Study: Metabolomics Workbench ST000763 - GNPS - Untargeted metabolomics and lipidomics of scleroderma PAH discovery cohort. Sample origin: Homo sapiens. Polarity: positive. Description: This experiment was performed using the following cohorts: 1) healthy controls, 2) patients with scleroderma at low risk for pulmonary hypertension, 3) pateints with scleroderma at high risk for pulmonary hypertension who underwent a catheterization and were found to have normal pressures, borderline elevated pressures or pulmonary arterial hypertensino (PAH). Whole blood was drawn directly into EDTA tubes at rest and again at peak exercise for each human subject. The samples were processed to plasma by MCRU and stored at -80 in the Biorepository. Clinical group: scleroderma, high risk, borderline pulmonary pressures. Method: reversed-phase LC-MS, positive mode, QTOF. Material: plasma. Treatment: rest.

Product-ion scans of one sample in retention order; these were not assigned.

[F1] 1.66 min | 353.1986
x: 293.181 int: 100
x: 335.293 int: 9
x: 127.088 int: 5
x: 270.103 int: 4
x: 252.130 int: 4
x: 210.138 int: 4
x: 185.134 int: 3

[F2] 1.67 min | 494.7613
x: 88.115 int: 100
x: 228.997 int: 58
x: 464.262 int: 55
x: 477.215 int: 34
x: 464.730 int: 33
x: 435.167 int: 32
x: 431.175 int: 32
x: 478.336 int: 22
x: 473.272 int: 22
x: 100.109 int: 15
x: 165.032 int: 7

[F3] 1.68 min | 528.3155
x: 528.316 int: 100
x: 469.289 int: 14
x: 387.291 int: 11
x: 510.297 int: 7
x: 104.108 int: 6
x: 339.295 int: 5
x: 478.332 int: 3
x: 504.336 int: 2
x: 498.791 int: 2
x: 313.262 int: 2
x: 425.259 int: 2
x: 504.356 int: 1
x: 415.211 int: 1
x: 161.021 int: 1
x: 511.312 int: 1
x: 356.298 int: 1
x: 316.948 int: 1
x: 240.098 int: 1
x: 321.204 int: 1
x: 198.056 int: 1
x: 493.392 int: 1
x: 345.300 int: 1
x: 526.641 int: 1
x: 511.402 int: 1
x: 475.374 int: 1
x: 431.185 int: 1
x: 117.072 int: 1
x: 74.101 int: 1

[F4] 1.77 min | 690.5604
x: 690.566 int: 100
x: 100.112 int: 11
x: 591.457 int: 4
x: 184.072 int: 4
x: 573.454 int: 3
x: 632.415 int: 3
x: 591.404 int: 2
x: 630.303 int: 2
x: 630.419 int: 2
x: 630.396 int: 1
x: 655.411 int: 1
x: 544.327 int: 1
x: 630.256 int: 1
x: 593.519 int: 1
x: 532.335 int: 1
x: 279.236 int: 1
x: 505.324 int: 1
x: 591.296 int: 1
x: 590.409 int: 1
x: 673.521 int: 1
x: 672.404 int: 1
x: 83.087 int: 1
x: 401.342 int: 1
x: 504.306 int: 1
x: 630.449 int: 1
x: 590.391 int: 1
x: 615.456 int: 1
x: 295.223 int: 1

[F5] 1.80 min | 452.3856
x: 239.149 int: 100
x: 417.338 int: 62
x: 389.340 int: 56
x: 100.114 int: 52
x: 399.331 int: 45
x: 435.357 int: 33
x: 353.307 int: 30
x: 319.198 int: 22
x: 407.346 int: 21
x: 133.089 int: 20
x: 435.334 int: 18
x: 435.187 int: 17
x: 228.998 int: 16
x: 435.176 int: 15
x: 85.030 int: 13
x: 183.036 int: 12
x: 177.110 int: 12
x: 435.372 int: 11
x: 392.113 int: 10
x: 133.081 int: 10
x: 208.211 int: 8
x: 177.160 int: 7
x: 371.327 int: 7
x: 353.272 int: 7
x: 147.116 int: 6
x: 283.195 int: 6
x: 279.249 int: 6
x: 88.116 int: 5

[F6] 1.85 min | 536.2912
x: 435.168 int: 100
x: 491.232 int: 26
x: 229.003 int: 26
x: 536.289 int: 21
x: 519.400 int: 11
x: 183.041 int: 10
x: 519.252 int: 8
x: 501.390 int: 7
x: 379.106 int: 7
x: 165.029 int: 5
x: 417.154 int: 4

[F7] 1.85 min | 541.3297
x: 541.326 int: 100
x: 219.173 int: 50
x: 523.433 int: 27
x: 481.172 int: 23
x: 505.419 int: 18
x: 506.431 int: 14
x: 504.351 int: 12
x: 483.364 int: 11
x: 524.425 int: 9
x: 281.246 int: 9
x: 481.304 int: 9
x: 163.113 int: 8
x: 339.284 int: 8
x: 469.391 int: 7
x: 393.175 int: 7
x: 437.165 int: 7
x: 184.071 int: 7
x: 524.294 int: 7
x: 468.250 int: 7
x: 488.421 int: 6
x: 457.180 int: 6
x: 524.456 int: 6
x: 143.153 int: 6
x: 470.394 int: 6
x: 393.159 int: 5
x: 524.330 int: 5
x: 504.291 int: 5
x: 104.106 int: 4

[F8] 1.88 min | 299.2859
x: 187.001 int: 100
x: 130.939 int: 70
x: 243.063 int: 48
x: 96.950 int: 21
x: 281.252 int: 17
x: 198.115 int: 12
x: 100.113 int: 12
x: 283.047 int: 11
x: 264.234 int: 8
x: 209.079 int: 7
x: 282.296 int: 6
x: 153.011 int: 6
x: 88.114 int: 6
x: 239.143 int: 6
x: 222.227 int: 6
x: 199.143 int: 5
x: 163.148 int: 5
x: 161.136 int: 5
x: 85.044 int: 5
x: 198.156 int: 4
x: 226.163 int: 4
x: 83.086 int: 4
x: 178.961 int: 3
x: 114.056 int: 3

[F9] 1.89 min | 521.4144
x: 504.258 int: 100
x: 401.195 int: 83
x: 465.179 int: 83
x: 521.418 int: 78
x: 503.409 int: 77
x: 448.195 int: 32
x: 259.011 int: 25
x: 467.386 int: 25
x: 213.050 int: 18
x: 405.375 int: 12
x: 314.125 int: 12
x: 313.119 int: 8
x: 477.215 int: 7
x: 184.072 int: 7
x: 485.408 int: 7
x: 461.233 int: 7
x: 461.205 int: 6
x: 510.348 int: 6
x: 409.114 int: 6
x: 447.191 int: 5
x: 485.388 int: 4
x: 147.023 int: 4
x: 251.205 int: 4
x: 463.702 int: 4
x: 195.039 int: 4
x: 434.156 int: 4
x: 291.226 int: 4
x: 449.380 int: 3

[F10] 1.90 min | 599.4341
x: 599.440 int: 100
x: 319.195 int: 91
x: 512.364 int: 4
x: 219.174 int: 4
x: 470.229 int: 4
x: 526.280 int: 3

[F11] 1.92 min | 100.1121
x: 55.058 int: 100
x: 83.088 int: 74
x: 100.115 int: 62
x: 53.043 int: 5

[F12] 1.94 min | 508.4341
x: 508.431 int: 100
x: 100.114 int: 34
x: 367.281 int: 11
x: 435.164 int: 10
x: 435.227 int: 4
x: 229.001 int: 3
x: 491.379 int: 3
x: 83.087 int: 3
x: 473.348 int: 3
x: 409.326 int: 2
x: 491.211 int: 2
x: 251.200 int: 2
x: 448.279 int: 2
x: 434.153 int: 1
x: 183.047 int: 1
x: 249.186 int: 1
x: 379.093 int: 1
x: 491.236 int: 1

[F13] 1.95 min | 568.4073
x: 510.353 int: 100
x: 568.407 int: 14
x: 184.073 int: 11
x: 492.343 int: 7

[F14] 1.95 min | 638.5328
x: 638.527 int: 100
x: 184.074 int: 28
x: 279.231 int: 13
x: 575.475 int: 10
x: 593.472 int: 8
x: 510.356 int: 8
x: 578.315 int: 6
x: 575.452 int: 5
x: 539.437 int: 4
x: 594.318 int: 3
x: 557.456 int: 3
x: 100.113 int: 2
x: 621.366 int: 2
x: 297.242 int: 2
x: 293.205 int: 2
x: 86.101 int: 1
x: 261.224 int: 1
x: 439.337 int: 1
x: 193.161 int: 1
x: 185.075 int: 1
x: 532.327 int: 1

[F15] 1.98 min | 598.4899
x: 511.357 int: 100
x: 510.350 int: 23
x: 435.250 int: 19
x: 184.072 int: 12
x: 563.466 int: 8
x: 371.225 int: 7
x: 493.340 int: 6
x: 538.334 int: 6
x: 532.337 int: 5
x: 538.351 int: 4
x: 492.348 int: 4
x: 185.072 int: 3
x: 580.510 int: 3

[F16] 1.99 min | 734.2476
x: 616.173 int: 100
x: 674.228 int: 20
x: 734.257 int: 6
x: 630.311 int: 6

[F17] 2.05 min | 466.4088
x: 466.409 int: 100
x: 431.351 int: 31
x: 413.341 int: 26
x: 449.360 int: 25
x: 403.356 int: 24
x: 239.150 int: 15
x: 389.340 int: 5
x: 385.346 int: 5
x: 279.233 int: 4
x: 387.315 int: 2
x: 395.334 int: 2
x: 291.225 int: 2
x: 305.254 int: 2
x: 421.351 int: 2
x: 177.116 int: 2
x: 119.083 int: 2
x: 89.062 int: 2
x: 449.240 int: 2
x: 135.118 int: 2
x: 133.085 int: 2
x: 347.294 int: 1
x: 189.159 int: 1
x: 163.149 int: 1
x: 195.122 int: 1
x: 259.015 int: 1
x: 371.330 int: 1
x: 133.100 int: 1
x: 277.203 int: 1

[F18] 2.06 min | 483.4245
x: 283.176 int: 100
x: 284.179 int: 96
x: 466.381 int: 66
x: 133.087 int: 27
x: 89.062 int: 18
x: 177.113 int: 13
x: 134.090 int: 10
x: 178.115 int: 8
x: 90.064 int: 4
x: 239.150 int: 3
x: 195.122 int: 3

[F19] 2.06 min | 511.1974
x: 511.196 int: 100
x: 184.074 int: 85
x: 455.136 int: 43
x: 493.347 int: 40
x: 185.077 int: 23
x: 104.108 int: 20
x: 105.110 int: 5
x: 328.297 int: 5
x: 125.001 int: 5
x: 86.099 int: 3
x: 258.112 int: 3
x: 434.272 int: 3

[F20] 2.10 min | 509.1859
x: 509.184 int: 100
x: 453.122 int: 16
x: 492.224 int: 16
x: 436.163 int: 8
x: 380.103 int: 7
x: 223.052 int: 7
x: 397.064 int: 6
x: 379.098 int: 5
x: 104.108 int: 4
x: 321.031 int: 3
x: 323.038 int: 3
x: 435.156 int: 3
x: 184.075 int: 2
x: 279.118 int: 2
x: 271.202 int: 2
x: 335.176 int: 2
x: 378.101 int: 2
x: 324.033 int: 2
x: 241.063 int: 2
x: 431.202 int: 2
x: 322.034 int: 1
x: 243.167 int: 1
x: 88.114 int: 1
x: 147.019 int: 1
x: 434.157 int: 1
x: 397.045 int: 1
x: 105.110 int: 1
x: 147.118 int: 1

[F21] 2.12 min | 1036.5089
x: 531.273 int: 100
x: 548.299 int: 44
x: 1036.509 int: 31
x: 397.201 int: 7
x: 119.086 int: 4
x: 411.178 int: 4

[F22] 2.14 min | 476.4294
x: 476.428 int: 100
x: 296.197 int: 64
x: 295.195 int: 32
x: 356.219 int: 27
x: 100.113 int: 25
x: 416.272 int: 8
x: 355.216 int: 6
x: 355.252 int: 3
x: 314.209 int: 3
x: 195.122 int: 2
x: 83.088 int: 2
x: 459.281 int: 2
x: 393.215 int: 2

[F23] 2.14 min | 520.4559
x: 520.456 int: 100
x: 503.256 int: 13
x: 100.113 int: 12
x: 184.073 int: 6
x: 447.191 int: 4
x: 502.397 int: 2
x: 503.414 int: 2
x: 239.149 int: 2
x: 313.122 int: 2
x: 502.341 int: 2
x: 467.381 int: 1
x: 104.108 int: 1
x: 503.393 int: 1
x: 421.353 int: 1
x: 460.209 int: 1
x: 502.316 int: 1
x: 461.254 int: 1
x: 485.396 int: 1
x: 503.299 int: 1
x: 283.116 int: 1
x: 83.087 int: 1
x: 133.064 int: 1

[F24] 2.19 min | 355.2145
x: 295.194 int: 100
x: 355.215 int: 11

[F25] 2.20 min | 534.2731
x: 534.275 int: 100
x: 433.154 int: 71
x: 475.270 int: 23
x: 489.216 int: 11
x: 377.087 int: 10
x: 119.087 int: 8
x: 461.191 int: 8
x: 238.169 int: 7
x: 120.089 int: 6
x: 321.027 int: 5
x: 474.268 int: 5
x: 237.160 int: 5
x: 104.106 int: 3
x: 244.997 int: 3
x: 478.211 int: 3
x: 439.124 int: 2
x: 399.202 int: 2

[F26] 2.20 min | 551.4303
x: 295.193 int: 100
x: 551.433 int: 69
x: 534.283 int: 36
x: 119.086 int: 6

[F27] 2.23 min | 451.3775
x: 415.353 int: 100
x: 295.195 int: 90
x: 392.279 int: 66
x: 352.321 int: 53
x: 100.113 int: 50
x: 391.244 int: 44
x: 355.270 int: 36
x: 368.209 int: 33
x: 434.165 int: 30
x: 434.144 int: 26
x: 352.216 int: 24
x: 433.337 int: 20
x: 433.353 int: 20
x: 433.375 int: 20
x: 393.261 int: 19
x: 245.006 int: 15
x: 223.086 int: 14
x: 175.146 int: 13
x: 392.180 int: 13
x: 391.348 int: 13
x: 377.191 int: 12
x: 334.308 int: 12
x: 392.142 int: 6
x: 59.059 int: 5
x: 199.038 int: 4

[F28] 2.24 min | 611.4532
x: 295.194 int: 100
x: 551.435 int: 100
x: 576.472 int: 44
x: 594.480 int: 39
x: 558.455 int: 18
x: 611.460 int: 15
x: 280.235 int: 9
x: 279.232 int: 8
x: 404.362 int: 7
x: 524.372 int: 6
x: 464.345 int: 4
x: 540.456 int: 3

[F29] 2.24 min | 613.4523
x: 578.485 int: 100
x: 596.496 int: 69
x: 560.476 int: 40
x: 436.351 int: 11
x: 280.235 int: 10
x: 279.229 int: 9
x: 406.375 int: 9
x: 392.362 int: 8
x: 553.258 int: 6
x: 542.466 int: 6
x: 391.354 int: 5
x: 553.438 int: 5
x: 435.342 int: 4
x: 577.486 int: 3
x: 335.214 int: 3

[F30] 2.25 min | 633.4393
x: 633.448 int: 100
x: 573.414 int: 38
x: 534.285 int: 4
x: 616.183 int: 3
x: 355.284 int: 2
x: 100.114 int: 2
x: 59.063 int: 2
x: 377.195 int: 2
x: 101.112 int: 1
x: 119.084 int: 1
